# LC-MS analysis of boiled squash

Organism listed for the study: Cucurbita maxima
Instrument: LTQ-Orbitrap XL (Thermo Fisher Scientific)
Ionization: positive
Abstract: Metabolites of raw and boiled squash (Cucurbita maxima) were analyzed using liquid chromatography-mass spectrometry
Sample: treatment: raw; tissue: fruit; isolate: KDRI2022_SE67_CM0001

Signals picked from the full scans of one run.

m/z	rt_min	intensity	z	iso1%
791.346	21.64	1.7e5	1	35
1002.505	21.64	1.1e5	2	96
423.141	21.64	9.5e4	-	-
993.459	21.64	7.0e4	1	58
608.385	21.64	6.5e4	-	-
608.255	21.67	1.0e5	1	24
473.180	21.67	8.5e4	-	-
603.205	21.67	8.4e4	1	23
683.292	21.70	2.9e5	1	34
343.117	21.70	1.7e5	1	21
235.169	21.70	7.4e4	-	-
415.157	21.73	2.6e5	1	18
307.102	21.76	5.0e5	1	12
170.117	21.76	2.2e5	1	16
163.060	21.76	1.6e5	-	-
348.129	21.76	1.2e5	1	14
289.092	21.76	7.9e4	-	-
538.228	21.81	3.5e5	1	28
561.290	21.81	1.9e5	1	19
479.129	21.81	1.6e5	1	20
233.186	21.81	1.6e5	1	13
210.110	21.81	1.4e5	-	-
341.138	21.81	1.0e5	-	-
418.171	21.84	1.7e5	1	18
491.163	21.87	3.6e5	1	21
540.244	21.87	1.2e5	1	26
1077.455	21.87	1.2e5	1	55
375.165	21.87	1.2e5	1	13
219.101	21.90	2.0e5	1	14
473.202	21.90	1.3e5	1	22
235.175	21.93	1.2e5	-	-
387.201	21.93	8.4e4	-	-
331.190	21.96	2.4e5	1	19
697.304	21.96	2.3e5	1	33
367.211	21.96	1.1e5	1	24
1147.573	21.96	9.8e4	2	124
377.134	21.96	8.1e4	-	-
349.201	21.99	3.4e5	1	20
639.301	21.99	2.9e5	1	33
1187.585	21.99	1.5e5	1	70
511.254	21.99	1.2e5	1	28
495.259	21.99	1.1e5	1	27
1204.612	21.99	1.1e5	1	50
477.248	21.99	6.8e4	1	26
315.195	22.02	4.3e5	1	19
535.251	22.02	2.6e5	1	27
1025.532	22.02	2.4e5	1	48
374.232	22.02	1.6e5	1	19
543.280	22.02	1.4e5	-	-
287.200	22.02	1.4e5	-	-
1066.547	22.02	1.2e5	2	118
1042.558	22.02	1.1e5	-	-
478.264	22.02	1.1e5	1	23
425.217	22.02	1.0e5	-	-
1121.543	22.02	1.0e5	1	66
519.161	22.02	9.9e4	-	-
263.164	22.02	6.9e4	-	-
303.159	22.02	6.8e4	-	-
296.625	22.02	6.6e4	-	-
748.302	22.05	1.5e5	1	35
625.176	22.05	7.5e4	-	-
827.335	22.05	7.5e4	1	48
566.244	22.08	1.7e5	1	25
387.165	22.08	1.2e5	1	19
266.259	22.08	6.7e4	-	-
689.279	22.11	2.2e5	1	37
365.196	22.14	4.3e5	1	20
227.128	22.14	2.9e5	-	-
473.180	22.14	1.8e5	1	32
429.173	22.14	1.8e5	1	18
424.218	22.14	1.7e5	1	18
349.139	22.14	1.3e5	1	16
245.138	22.14	1.1e5	-	-
319.190	22.17	5.5e5	1	19
527.249	22.17	3.1e5	1	24
374.144	22.17	2.9e5	1	16
549.230	22.17	2.6e5	1	25
347.185	22.17	2.4e5	1	22
414.233	22.17	2.2e5	1	21
301.180	22.17	1.8e5	1	20
1073.537	22.17	9.5e4	2	119
572.234	22.20	9.1e4	-	-
243.122	22.20	7.4e4	-	-
282.097	22.22	1.4e5	-	-
393.212	22.22	9.0e4	1	21
410.238	22.22	7.7e4	1	22
426.233	22.22	7.4e4	-	-
231.159	22.25	1.7e5	1	13
235.186	22.25	1.3e5	-	-
415.193	22.25	8.1e4	1	26
209.158	22.25	8.0e4	-	-
799.409	22.28	4.3e5	1	41
794.454	22.28	2.8e5	1	41
434.275	22.28	2.5e5	1	21
307.102	22.28	2.3e5	-	-
227.164	22.28	2.3e5	1	11
389.217	22.28	2.1e5	1	22
1146.754	22.28	1.4e5	-	-
427.173	22.28	1.1e5	1	24
167.143	22.28	8.7e4	-	-
151.112	22.28	8.6e4	-	-
371.206	22.28	7.8e4	-	-
234.599	22.28	7.3e4	2	31
1253.531	22.28	6.9e4	1	71
777.427	22.28	6.7e4	-	-
503.212	22.30	8.2e4	-	-
324.144	22.33	1.2e5	-	-
235.186	22.36	1.4e5	1	15
165.055	22.38	6.8e4	-	-
375.165	22.47	2.3e5	1	18
728.276	22.47	1.6e5	1	36
554.244	22.47	1.5e5	1	22
559.200	22.47	6.8e4	-	-
145.050	22.50	5.4e5	1	5
181.122	22.53	6.4e5	1	10
453.115	22.53	1.6e5	1	15
445.170	22.53	1.1e5	1	21
549.196	22.53	9.1e4	1	28
289.092	22.55	5.7e5	1	12
163.060	22.55	5.7e5	1	5
348.129	22.55	4.9e5	1	14
127.039	22.55	4.2e5	1	5
846.339	22.55	3.6e5	1	37
460.217	22.55	2.6e5	1	23
829.313	22.55	2.5e5	1	39
415.160	22.55	2.4e5	1	17
271.081	22.55	2.4e5	1	9
379.139	22.55	2.3e5	1	19
851.295	22.55	2.0e5	1	43
1017.492	22.55	1.6e5	2	123
1023.434	22.55	1.6e5	1	54
721.255	22.55	1.4e5	-	-
227.057	22.55	1.2e5	-	-
474.197	22.55	1.0e5	1	20
459.124	22.55	6.8e4	-	-
595.166	22.58	1.5e5	1	30
1103.432	22.58	9.2e4	1	77
536.234	22.58	6.5e4	-	-
705.253	22.61	1.8e5	1	40
252.087	22.63	4.5e5	1	15
712.355	22.63	3.6e5	1	40
683.292	22.63	1.3e5	1	41
1275.572	22.63	1.1e5	1	74
979.447	22.63	8.8e4	2	86
147.044	22.63	7.9e4	-	-
1144.062	22.63	6.8e4	1	30
315.134	22.66	3.5e5	1	13
235.175	22.66	1.5e5	-	-
412.217	22.66	1.4e5	-	-
356.097	22.66	1.3e5	1	15
377.180	22.66	9.8e4	-	-
165.055	22.66	9.3e4	-	-
225.148	22.68	5.5e5	1	15
480.201	22.68	7.3e4	1	25
409.183	22.71	2.9e5	1	19
387.201	22.71	2.7e5	1	20
365.196	22.71	1.8e5	1	17
349.201	22.71	8.9e4	1	16
432.259	22.71	8.5e4	1	20
123.080	22.71	6.8e4	-	-
564.229	22.74	4.9e5	1	25
251.128	22.74	2.5e5	1	15
233.117	22.74	2.1e5	1	12
695.292	22.74	1.3e5	1	33
569.184	22.74	7.5e4	1	26
205.122	22.74	6.7e4	-	-
473.202	22.76	3.6e5	1	22
490.228	22.76	8.1e4	-	-
385.149	22.76	7.5e4	-	-
574.249	22.79	3.9e5	1	26
665.282	22.79	3.8e5	1	36
377.159	22.79	2.1e5	1	19
359.149	22.79	1.6e5	1	19
313.143	22.79	1.2e5	1	17
235.187	22.79	1.1e5	-	-
443.097	22.79	6.6e4	1	23
393.154	22.81	2.6e5	1	19
528.244	22.81	2.5e5	1	30
375.144	22.81	9.6e4	1	15
511.217	22.81	8.4e4	1	29
462.197	22.84	2.7e5	1	21
444.223	22.87	6.4e5	1	23
265.143	22.87	5.4e5	1	13
427.196	22.87	2.2e5	1	19
472.254	22.87	1.6e5	1	20
465.152	22.87	1.1e5	1	23
495.197	22.90	1.6e5	1	23
204.087	22.93	1.4e5	1	10
541.615	22.93	1.0e5	-	-
480.201	22.93	1.0e5	1	17
333.148	22.93	7.2e4	-	-
133.065	22.98	3.8e5	1	7
235.170	22.98	6.9e4	-	-
393.188	23.04	1.3e5	-	-
438.233	23.07	2.6e5	1	22
354.176	23.07	1.4e5	1	18
281.117	23.07	1.4e5	1	19
416.264	23.07	7.5e4	1	26
204.105	23.10	1.2e5	-	-
319.129	23.13	1.6e5	1	21
497.199	23.13	7.6e4	1	22
689.279	23.16	2.7e5	1	33
475.217	23.16	1.9e5	1	23
492.244	23.16	1.0e5	-	-
552.280	23.16	9.1e4	1	25
641.317	23.16	6.9e4	1	35
665.282	23.19	3.3e5	1	37
209.154	23.19	2.5e5	1	11
369.191	23.25	3.5e5	1	23
658.343	23.25	1.1e5	1	39
191.143	23.25	9.5e4	1	12
378.043	23.25	8.6e4	-	-
503.191	23.28	9.1e4	1	24
417.173	23.30	2.5e5	1	18
128.071	23.30	1.4e5	-	-
471.186	23.30	1.3e5	1	20
289.092	23.30	1.1e5	-	-
488.212	23.30	6.7e4	-	-
453.173	23.33	6.1e5	1	19
861.375	23.33	5.8e5	1	44
143.070	23.33	4.9e5	1	5
205.122	23.33	4.0e5	1	12
878.402	23.33	2.6e5	1	42
1025.507	23.33	2.0e5	2	111
413.180	23.33	1.8e5	1	19
215.107	23.33	1.7e5	1	13
307.102	23.33	1.3e5	1	14
173.096	23.33	1.2e5	-	-
191.107	23.33	1.2e5	-	-
1039.465	23.33	1.1e5	1	46
883.357	23.33	9.3e4	1	46
235.073	23.33	9.0e4	2	21
490.228	23.33	8.0e4	-	-
209.117	23.33	7.6e4	-	-
842.402	23.33	7.4e4	1	40
476.249	23.33	6.7e4	-	-
347.185	23.36	1.8e5	1	16
693.277	23.36	9.7e4	1	40
529.170	23.36	9.6e4	1	29
599.233	23.36	9.1e4	-	-
235.188	23.36	7.0e4	-	-
317.149	23.39	5.6e5	1	16
695.292	23.39	3.8e5	1	36
434.238	23.39	1.1e5	1	20
219.138	23.39	8.2e4	-	-
446.195	23.39	7.9e4	1	23
430.243	23.45	9.4e4	-	-
207.138	23.45	8.1e4	-	-
689.279	23.48	3.0e5	1	34
371.206	23.51	6.3e5	1	24
393.188	23.51	1.7e5	1	18
443.170	23.51	1.1e5	1	26
291.097	23.59	1.4e5	-	-
660.286	23.59	9.7e4	-	-
643.260	23.59	7.7e4	-	-
349.201	23.59	7.0e4	1	24
534.218	23.62	3.7e5	1	23
412.217	23.62	2.4e5	1	19
377.180	23.62	1.7e5	1	22
417.173	23.62	7.7e4	-	-
539.173	23.62	6.6e4	1	26
271.154	23.65	4.4e5	1	16
253.143	23.65	4.1e5	1	14
455.189	23.65	2.6e5	1	17
433.207	23.65	1.3e5	-	-
399.141	23.65	9.3e4	-	-
172.133	23.68	2.1e5	1	9
1096.721	23.68	1.9e5	1	10
1097.008	23.68	1.7e5	-	-
1096.864	23.68	1.6e5	-	-
1097.151	23.68	1.1e5	-	-
1096.435	23.68	1.0e5	-	-
173.030	23.68	7.9e4	-	-
676.318	23.68	7.1e4	-	-
333.144	23.68	6.6e4	-	-
1096.578	23.71	1.7e5	-	-
481.400	23.71	9.0e4	-	-
513.173	23.76	1.7e5	1	18
966.454	23.76	1.5e5	1	43
321.144	23.76	1.3e5	-	-
520.275	23.76	1.3e5	1	33
971.410	23.76	1.2e5	1	49
1047.521	23.76	1.1e5	2	99
475.217	23.76	9.4e4	1	24
257.086	23.76	8.5e4	-	-
235.185	23.79	2.2e5	-	-
369.154	23.79	8.8e4	1	20
419.227	23.82	5.4e5	1	22
441.209	23.82	2.9e5	1	21
436.254	23.82	2.7e5	1	22
476.249	23.82	1.4e5	1	19
231.159	23.84	3.0e5	1	12
639.301	23.84	9.3e4	1	36
656.328	23.84	8.1e4	-	-
440.249	23.90	1.2e5	1	17
436.142	23.93	7.5e4	1	24
393.115	23.96	1.7e5	1	16
375.155	23.96	7.0e4	-	-
689.279	23.99	5.1e5	1	33
681.277	24.01	6.9e4	1	30
307.102	24.07	6.4e5	1	11
289.092	24.07	5.2e5	1	11
163.060	24.07	1.9e5	-	-
348.129	24.07	1.7e5	1	15
467.131	24.07	1.4e5	1	18
474.233	24.07	1.0e5	-	-
1024.499	24.07	8.9e4	2	97
271.081	24.07	8.0e4	-	-
429.175	24.07	7.7e4	-	-
351.216	24.07	7.2e4	-	-
1037.449	24.07	6.6e4	1	54
234.065	24.07	6.6e4	2	24
679.297	24.10	5.1e5	1	34
701.279	24.10	4.6e5	1	33
475.217	24.10	1.0e5	-	-
490.228	24.18	1.8e5	1	21
253.143	24.18	1.6e5	1	12
450.233	24.18	1.5e5	1	14
558.254	24.18	1.1e5	-	-
271.154	24.18	1.0e5	-	-
455.188	24.18	7.3e4	-	-
495.183	24.18	6.5e4	1	25
392.228	24.21	2.4e5	1	16
473.202	24.21	2.2e5	1	24
534.197	24.21	1.7e5	1	22
427.171	24.21	1.2e5	-	-
526.218	24.21	1.2e5	-	-
195.138	24.21	9.9e4	-	-
410.144	24.24	2.6e5	1	18
366.176	24.24	8.5e4	-	-
468.186	24.27	4.0e5	1	20
689.279	24.27	3.8e5	1	36
485.213	24.27	1.9e5	1	26
490.168	24.27	8.7e4	-	-
235.169	24.27	7.2e4	-	-
303.159	24.30	6.4e5	1	18
500.249	24.30	3.6e5	1	27
541.281	24.30	3.3e5	-	-
221.081	24.30	2.6e5	1	12
505.204	24.30	1.5e5	1	25
483.222	24.30	1.4e5	1	22
132.004	24.30	1.3e5	-	-
378.043	24.30	1.1e5	-	-
321.169	24.30	9.2e4	-	-
376.048	24.30	6.6e4	-	-
424.218	24.35	5.0e5	1	18
389.180	24.35	3.6e5	1	18
429.173	24.35	1.8e5	1	17
307.102	24.35	1.2e5	-	-
289.092	24.35	6.6e4	-	-
231.159	24.38	4.4e5	1	10
383.206	24.38	1.8e5	1	20
249.169	24.38	1.5e5	-	-
428.249	24.38	1.3e5	1	15
271.151	24.38	1.2e5	-	-
202.144	24.41	1.5e5	-	-
526.218	24.44	7.8e4	-	-
184.133	24.44	7.0e4	-	-
536.285	24.47	9.6e4	-	-
476.249	24.47	7.0e4	-	-
515.248	24.50	1.8e5	1	28
469.264	24.50	6.8e4	-	-
479.189	24.53	2.7e5	1	21
102.091	24.53	2.2e5	-	-
489.230	24.53	1.2e5	-	-
762.318	24.53	9.0e4	1	35
1065.481	24.53	6.7e4	1	51
484.275	24.55	2.2e5	1	22
235.175	24.55	1.6e5	-	-
124.076	24.55	7.9e4	-	-
235.184	24.58	2.7e5	-	-
378.042	24.58	1.1e5	-	-
376.046	24.58	7.8e4	-	-
376.028	24.58	7.2e4	-	-
1253.531	24.58	6.8e4	1	72
445.204	24.61	4.1e5	1	20
482.259	24.61	2.6e5	1	21
295.102	24.61	2.2e5	-	-
1021.523	24.61	1.3e5	2	118
213.148	24.61	1.1e5	-	-
862.464	24.61	9.2e4	-	-
1031.497	24.61	7.5e4	1	53
867.420	24.61	6.7e4	-	-
392.228	24.63	1.0e5	-	-
209.117	24.66	1.9e5	-	-
415.196	24.66	1.5e5	1	22
253.143	24.66	7.9e4	-	-
235.133	24.66	6.7e4	-	-
321.144	24.71	9.1e4	-	-
513.233	24.74	1.4e5	1	27
515.249	24.77	3.0e5	1	28
171.149	24.79	6.0e5	-	-
191.164	24.79	1.8e5	1	7
646.307	24.82	1.3e5	1	32
717.253	24.82	1.3e5	1	43
724.355	24.82	1.1e5	1	41
511.203	24.85	1.4e5	1	24
1287.571	24.85	1.1e5	1	80
578.244	24.85	6.6e4	-	-
644.132	24.90	6.8e4	-	-
